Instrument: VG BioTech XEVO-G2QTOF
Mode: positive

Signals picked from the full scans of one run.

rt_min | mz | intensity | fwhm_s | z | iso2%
5.95 | 1072.487 | 8.2e2 | 1 | - | -
5.95 | 279.233 | 1.5e3 | 2 | 1 | -
5.95 | 434.241 | 8.6e2 | 3 | - | -
5.95 | 219.175 | 6.5e2 | 1 | - | -
5.96 | 502.276 | 1.0e3 | 1 | - | -
5.96 | 600.311 | 8.1e2 | 1 | - | -
5.96 | 203.181 | 8.8e2 | 3 | - | -
5.96 | 201.162 | 6.5e2 | 1 | - | -
5.96 | 530.310 | 1.2e3 | 1 | - | -
5.96 | 1089.487 | 8.2e2 | 0 | - | -
5.96 | 471.279 | 6.8e2 | 1 | - | -
5.96 | 549.224 | 8.4e2 | 1 | - | -
5.97 | 502.283 | 1.6e3 | 1 | - | -
5.97 | 569.237 | 8.6e2 | 1 | - | -
5.98 | 600.295 | 2.3e3 | 3 | 1 | -
5.98 | 284.173 | 9.7e2 | 2 | - | -
5.98 | 267.177 | 6.9e2 | 3 | - | -
5.98 | 467.228 | 6.2e2 | 1 | - | -
5.98 | 471.272 | 1.2e3 | 2 | 1 | -
5.98 | 574.285 | 7.3e2 | 3 | - | -
5.98 | 415.230 | 7.1e2 | 1 | 1 | -
5.98 | 502.279 | 1.7e3 | 1 | - | -
5.99 | 600.288 | 1.9e3 | 1 | 1 | -
5.99 | 439.284 | 1.0e3 | 3 | - | -
5.99 | 158.962 | 7.8e2 | 4 | - | -
5.99 | 158.003 | 6.7e2 | 1 | - | -
5.99 | 459.310 | 1.0e3 | 2 | 1 | -
6.00 | 381.138 | 7.9e2 | 1 | - | -
6.00 | 423.286 | 8.3e2 | 3 | - | -
6.00 | 991.543 | 1.1e3 | 2 | - | -
6.00 | 488.277 | 6.2e2 | 1 | - | -
6.00 | 283.166 | 1.1e3 | 2 | - | -
6.00 | 442.304 | 8.4e2 | 2 | - | -
6.01 | 991.532 | 1.1e3 | 2 | 1 | -
6.01 | 1088.479 | 6.3e2 | 1 | - | -
6.01 | 317.178 | 9.1e2 | 1 | - | -
6.01 | 201.165 | 6.7e2 | 1 | - | -
6.01 | 531.216 | 6.4e2 | 1 | - | -
6.01 | 468.242 | 1.1e3 | 1 | - | -
6.01 | 1088.493 | 1.1e3 | 3 | - | -
6.01 | 451.246 | 1.0e3 | 1 | - | -
6.02 | 987.493 | 1.1e3 | 1 | - | -
6.02 | 488.269 | 9.6e2 | 1 | - | -
6.02 | 263.141 | 8.4e2 | 1 | - | -
6.02 | 469.257 | 9.6e2 | 1 | 1 | -
6.02 | 1043.458 | 1.9e3 | 1 | - | -
6.02 | 1087.513 | 9.7e2 | 1 | - | -
6.02 | 291.605 | 1.3e3 | 1 | - | -
6.02 | 1043.487 | 2.2e3 | 1 | - | -
6.03 | 301.178 | 9.2e2 | 3 | 1 | -
6.03 | 783.850 | 7.0e2 | 1 | - | -
6.03 | 1087.487 | 2.0e3 | 3 | - | -
6.03 | 263.144 | 1.1e3 | 3 | - | -
6.03 | 933.474 | 8.1e2 | 2 | - | -
6.03 | 290.602 | 7.5e2 | 1 | - | -
6.03 | 970.504 | 2.3e3 | 2 | - | -
6.03 | 782.853 | 1.1e3 | 2 | - | -
6.03 | 531.223 | 1.4e3 | 2 | - | -
6.03 | 291.602 | 1.1e3 | 4 | - | -
6.03 | 1033.482 | 7.1e2 | 2 | 2 | -
6.04 | 549.325 | 1.4e3 | 3 | - | -
6.04 | 217.123 | 7.0e2 | 3 | - | -
6.04 | 782.351 | 1.5e3 | 2 | - | -
6.04 | 255.139 | 1.2e3 | 3 | - | -
6.04 | 1027.499 | 8.0e2 | 2 | 1 | -
6.04 | 290.606 | 7.5e2 | 2 | - | -
6.04 | 1044.453 | 1.1e3 | 1 | - | -
6.04 | 1044.493 | 1.6e3 | 1 | 1 | -
6.04 | 783.354 | 1.1e3 | 2 | - | -
6.05 | 431.222 | 1.9e3 | 3 | - | -
6.05 | 468.247 | 1.5e3 | 3 | - | -
6.05 | 291.606 | 1.5e3 | 2 | - | -
6.05 | 212.136 | 7.0e2 | 1 | - | -
6.05 | 987.483 | 1.5e3 | 1 | - | -
6.05 | 989.523 | 6.5e2 | 1 | - | -
6.05 | 469.258 | 8.7e2 | 1 | - | -
6.05 | 1043.456 | 2.3e3 | 2 | - | -
6.05 | 522.218 | 6.7e2 | 2 | - | -
6.05 | 301.172 | 6.5e2 | 1 | - | -
6.06 | 987.515 | 1.3e3 | 1 | - | -
6.06 | 533.220 | 6.2e2 | 4 | - | -
6.06 | 193.123 | 2.3e3 | 3 | 1 | -
6.06 | 521.293 | 8.4e2 | 3 | - | -
6.06 | 782.344 | 7.6e2 | 1 | - | -
6.06 | 151.112 | 1.7e3 | 3 | 1 | -
6.06 | 451.248 | 6.6e2 | 1 | - | -
6.06 | 531.219 | 7.9e2 | 1 | - | -
6.06 | 155.071 | 7.4e2 | 3 | - | -
6.07 | 133.102 | 1.1e3 | 3 | - | -
6.07 | 1045.478 | 6.6e2 | 1 | - | -
6.07 | 301.179 | 6.7e2 | 1 | - | -
6.07 | 212.133 | 6.5e2 | 1 | - | -
6.07 | 469.252 | 8.8e2 | 3 | - | -
6.07 | 468.241 | 1.0e3 | 1 | - | -
6.08 | 567.237 | 7.9e2 | 2 | - | -
6.08 | 558.287 | 8.9e2 | 3 | - | -
6.09 | 543.273 | 1.7e3 | 2 | 1 | 16
6.09 | 548.324 | 1.5e3 | 1 | 1 | 9
6.09 | 520.300 | 1.2e3 | 1 | - | -
6.09 | 1006.543 | 9.2e2 | 1 | - | -
